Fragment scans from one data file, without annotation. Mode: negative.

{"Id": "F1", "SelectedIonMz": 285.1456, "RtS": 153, "peakList": [[285.146,1000]]}

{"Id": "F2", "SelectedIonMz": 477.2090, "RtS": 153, "peakList": [[175.061,1000],[202.079,282]]}

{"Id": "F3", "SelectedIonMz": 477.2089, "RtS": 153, "peakList": [[285.146,1000],[286.149,136],[477.209,818]]}

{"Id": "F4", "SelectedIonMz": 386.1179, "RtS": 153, "peakList": [[386.118,1000]]}

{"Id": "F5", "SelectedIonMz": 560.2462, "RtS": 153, "peakList": [[560.246,1000]]}

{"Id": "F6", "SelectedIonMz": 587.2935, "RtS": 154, "peakList": [[587.294,1000]]}

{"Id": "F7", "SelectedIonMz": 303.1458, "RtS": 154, "peakList": [[301.141,1000]]}

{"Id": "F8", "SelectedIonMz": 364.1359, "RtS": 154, "peakList": [[301.141,1000],[302.144,136],[364.136,37]]}

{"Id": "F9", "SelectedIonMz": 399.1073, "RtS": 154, "peakList": [[96.960,1000],[202.079,35],[301.140,27],[327.001,26]]}

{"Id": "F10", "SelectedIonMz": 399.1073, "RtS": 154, "peakList": [[96.960,1000],[202.079,61],[301.140,35]]}

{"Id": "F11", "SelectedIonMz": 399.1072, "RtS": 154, "peakList": [[96.960,1000],[202.079,64]]}

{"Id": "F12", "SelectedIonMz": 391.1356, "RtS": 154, "peakList": [[88.988,890],[171.077,178],[202.079,230],[301.141,1000]]}

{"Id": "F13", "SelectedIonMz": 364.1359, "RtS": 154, "peakList": [[202.079,289],[301.141,1000]]}

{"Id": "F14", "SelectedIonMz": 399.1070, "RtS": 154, "peakList": [[96.960,1000],[202.079,72],[301.140,72]]}

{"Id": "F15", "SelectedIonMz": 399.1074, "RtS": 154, "peakList": [[129.056,47],[301.141,1000],[302.144,124],[364.136,30]]}

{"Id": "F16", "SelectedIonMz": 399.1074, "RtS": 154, "peakList": [[96.960,1000],[202.079,75],[301.141,27]]}

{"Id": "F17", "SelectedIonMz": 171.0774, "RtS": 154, "peakList": [[171.077,1000]]}

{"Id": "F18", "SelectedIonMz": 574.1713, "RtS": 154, "peakList": [[574.171,1000]]}

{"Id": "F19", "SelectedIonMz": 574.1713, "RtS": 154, "peakList": [[192.067,294],[202.079,67],[272.024,1000]]}

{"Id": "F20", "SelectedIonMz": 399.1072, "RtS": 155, "peakList": [[96.960,1000],[202.079,53]]}

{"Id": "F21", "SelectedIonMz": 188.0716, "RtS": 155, "peakList": [[188.072,1000]]}

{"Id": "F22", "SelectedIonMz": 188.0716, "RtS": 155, "peakList": [[144.082,343],[173.048,126],[188.072,1000]]}

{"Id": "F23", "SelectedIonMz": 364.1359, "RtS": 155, "peakList": [[202.079,385],[301.141,1000]]}

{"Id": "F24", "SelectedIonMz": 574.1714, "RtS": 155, "peakList": [[177.043,353],[192.066,1000],[202.079,116],[272.023,848]]}

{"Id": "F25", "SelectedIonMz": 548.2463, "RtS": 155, "peakList": [[279.051,228],[544.252,43],[548.246,1000]]}

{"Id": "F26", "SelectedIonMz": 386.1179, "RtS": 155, "peakList": [[61.988,637],[99.045,255],[129.067,931],[171.078,518],[189.088,364],[202.079,288],[301.141,1000]]}

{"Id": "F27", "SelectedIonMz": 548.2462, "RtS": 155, "peakList": [[101.061,747],[202.079,988],[246.098,968],[301.141,1000]]}

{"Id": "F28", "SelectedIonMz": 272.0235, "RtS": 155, "peakList": [[272.023,1000]]}

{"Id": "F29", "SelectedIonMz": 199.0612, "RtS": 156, "peakList": [[197.067,71],[199.061,1000]]}

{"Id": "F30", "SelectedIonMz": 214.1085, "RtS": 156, "peakList": [[102.056,1000],[214.109,302]]}

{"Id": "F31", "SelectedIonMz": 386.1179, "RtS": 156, "peakList": [[129.068,277],[171.078,324],[301.141,792],[386.117,1000]]}

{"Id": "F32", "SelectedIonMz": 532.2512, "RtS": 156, "peakList": [[532.251,1000]]}

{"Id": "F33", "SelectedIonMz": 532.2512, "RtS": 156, "peakList": [[202.079,655],[301.140,1000]]}

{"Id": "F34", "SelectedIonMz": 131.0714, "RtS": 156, "peakList": [[131.071,1000]]}

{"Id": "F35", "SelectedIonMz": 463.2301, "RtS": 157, "peakList": [[461.235,33],[463.230,1000]]}

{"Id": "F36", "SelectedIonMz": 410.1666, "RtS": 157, "peakList": [[410.167,1000]]}

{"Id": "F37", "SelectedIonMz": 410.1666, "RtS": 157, "peakList": [[202.079,346],[230.104,1000]]}

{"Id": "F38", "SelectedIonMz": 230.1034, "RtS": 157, "peakList": [[129.056,1000],[230.102,985]]}

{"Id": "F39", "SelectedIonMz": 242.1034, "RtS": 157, "peakList": [[61.988,478],[168.103,572],[202.079,190],[242.103,1000]]}

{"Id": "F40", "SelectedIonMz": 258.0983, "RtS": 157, "peakList": [[258.098,1000]]}

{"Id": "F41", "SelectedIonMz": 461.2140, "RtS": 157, "peakList": [[99.045,321],[202.079,478],[230.103,1000]]}

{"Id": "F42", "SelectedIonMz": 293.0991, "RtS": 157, "peakList": [[61.988,1000],[202.079,213],[230.103,123]]}

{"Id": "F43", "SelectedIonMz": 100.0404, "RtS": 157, "peakList": [[95.050,84],[100.040,1000]]}

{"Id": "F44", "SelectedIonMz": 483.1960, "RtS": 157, "peakList": [[483.196,1000]]}

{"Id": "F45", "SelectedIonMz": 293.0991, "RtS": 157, "peakList": [[230.103,1000],[231.107,113],[293.099,54]]}

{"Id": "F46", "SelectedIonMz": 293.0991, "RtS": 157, "peakList": [[61.988,1000],[202.079,131],[230.103,124]]}

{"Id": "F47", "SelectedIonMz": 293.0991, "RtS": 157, "peakList": [[61.988,1000],[202.079,229],[230.104,108]]}

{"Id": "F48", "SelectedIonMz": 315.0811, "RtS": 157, "peakList": [[61.988,1000],[129.056,155],[185.018,96],[202.079,148],[230.103,322],[315.081,813]]}

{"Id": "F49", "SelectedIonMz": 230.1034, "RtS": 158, "peakList": [[129.056,1000],[230.103,952]]}

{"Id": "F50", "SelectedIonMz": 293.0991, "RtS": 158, "peakList": [[61.989,1000],[202.079,132]]}

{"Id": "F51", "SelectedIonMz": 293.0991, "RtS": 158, "peakList": [[61.988,1000],[202.079,257],[230.104,124]]}

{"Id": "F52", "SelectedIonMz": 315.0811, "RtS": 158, "peakList": [[315.081,1000]]}

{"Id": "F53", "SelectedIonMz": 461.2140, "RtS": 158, "peakList": [[99.045,269],[202.079,541],[230.103,1000]]}

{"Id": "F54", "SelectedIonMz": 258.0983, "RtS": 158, "peakList": [[102.056,1000],[258.099,307]]}

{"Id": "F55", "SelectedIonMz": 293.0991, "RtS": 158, "peakList": [[61.988,1000],[202.079,168]]}

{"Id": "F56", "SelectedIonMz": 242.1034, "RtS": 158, "peakList": [[242.103,1000]]}

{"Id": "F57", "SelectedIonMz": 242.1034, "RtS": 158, "peakList": [[61.988,733],[86.061,324],[98.061,265],[140.108,268],[168.103,1000],[202.079,386],[242.103,814]]}

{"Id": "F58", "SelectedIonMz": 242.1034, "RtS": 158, "peakList": [[61.988,1000],[86.061,208],[168.103,689],[202.079,475],[242.103,522]]}

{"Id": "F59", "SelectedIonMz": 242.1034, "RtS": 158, "peakList": [[61.988,1000],[86.061,263],[168.103,757],[202.079,462],[242.104,607]]}

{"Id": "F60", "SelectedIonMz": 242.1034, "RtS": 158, "peakList": [[61.988,1000],[168.103,810],[202.079,413],[242.104,638]]}

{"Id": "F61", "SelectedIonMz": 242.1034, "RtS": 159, "peakList": [[61.988,1000],[86.061,251],[168.103,669],[202.079,373],[242.103,532]]}

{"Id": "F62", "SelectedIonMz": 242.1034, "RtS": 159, "peakList": [[61.988,874],[86.061,323],[140.108,267],[168.103,1000],[202.079,259],[242.104,769]]}

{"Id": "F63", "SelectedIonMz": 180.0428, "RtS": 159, "peakList": [[177.040,261],[180.043,1000]]}

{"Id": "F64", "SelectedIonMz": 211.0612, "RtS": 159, "peakList": [[167.071,1000],[211.061,970]]}

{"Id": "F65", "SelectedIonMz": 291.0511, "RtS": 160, "peakList": [[291.051,1000]]}

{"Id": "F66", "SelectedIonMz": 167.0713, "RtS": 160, "peakList": [[167.071,1000]]}

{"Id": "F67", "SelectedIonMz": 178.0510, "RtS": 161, "peakList": [[178.051,1000]]}

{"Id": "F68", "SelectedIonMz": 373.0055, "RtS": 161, "peakList": [[248.015,104],[251.002,83],[327.001,127],[354.995,190],[373.006,1000]]}

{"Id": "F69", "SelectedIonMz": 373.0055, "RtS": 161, "peakList": [[328.997,274],[354.995,179],[373.006,1000]]}

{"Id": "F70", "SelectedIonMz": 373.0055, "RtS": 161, "peakList": [[373.006,1000]]}

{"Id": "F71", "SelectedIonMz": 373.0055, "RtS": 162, "peakList": [[202.079,48],[248.015,74],[251.002,71],[327.000,120],[354.995,177],[373.006,1000]]}

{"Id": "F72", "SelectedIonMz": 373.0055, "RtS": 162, "peakList": [[248.015,102],[251.002,88],[327.000,129],[354.995,186],[373.006,1000]]}

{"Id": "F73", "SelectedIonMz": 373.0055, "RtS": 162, "peakList": [[327.000,132],[328.997,234],[354.995,174],[373.006,1000]]}

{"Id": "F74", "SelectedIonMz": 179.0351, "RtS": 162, "peakList": [[177.040,143],[179.035,1000]]}

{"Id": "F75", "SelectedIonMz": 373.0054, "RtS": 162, "peakList": [[202.079,54],[248.015,118],[251.002,80],[327.001,134],[354.995,205],[373.006,1000]]}

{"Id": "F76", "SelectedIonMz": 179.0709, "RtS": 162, "peakList": [[179.071,1000]]}

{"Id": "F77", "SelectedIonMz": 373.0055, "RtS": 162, "peakList": [[202.079,66],[248.015,121],[251.002,76],[327.000,125],[354.995,196],[373.006,1000]]}

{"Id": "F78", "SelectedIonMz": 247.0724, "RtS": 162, "peakList": [[247.072,1000]]}

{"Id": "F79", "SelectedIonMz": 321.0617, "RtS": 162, "peakList": [[321.062,1000]]}

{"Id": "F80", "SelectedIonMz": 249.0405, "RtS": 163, "peakList": [[208.061,29],[249.040,1000]]}

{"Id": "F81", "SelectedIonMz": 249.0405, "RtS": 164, "peakList": [[165.019,1000],[249.043,440]]}

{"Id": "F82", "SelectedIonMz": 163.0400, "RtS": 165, "peakList": [[46.996,1000],[57.035,125],[59.014,104],[91.055,323],[163.043,510]]}

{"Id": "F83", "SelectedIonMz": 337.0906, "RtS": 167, "peakList": [[337.091,1000]]}

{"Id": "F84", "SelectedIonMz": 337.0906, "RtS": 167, "peakList": [[113.061,961],[157.051,1000],[337.091,100]]}

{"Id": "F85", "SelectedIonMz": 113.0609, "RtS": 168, "peakList": [[113.061,1000]]}

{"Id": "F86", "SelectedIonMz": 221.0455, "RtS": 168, "peakList": [[221.045,1000]]}

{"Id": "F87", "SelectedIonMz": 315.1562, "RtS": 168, "peakList": [[315.156,1000]]}

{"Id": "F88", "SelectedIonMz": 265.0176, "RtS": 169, "peakList": [[202.079,44],[265.018,1000]]}

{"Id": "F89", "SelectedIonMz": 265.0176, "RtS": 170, "peakList": [[265.018,1000]]}

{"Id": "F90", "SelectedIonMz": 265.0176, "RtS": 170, "peakList": [[202.079,34],[265.018,1000]]}

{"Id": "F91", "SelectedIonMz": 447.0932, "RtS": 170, "peakList": [[403.103,347],[447.093,1000]]}
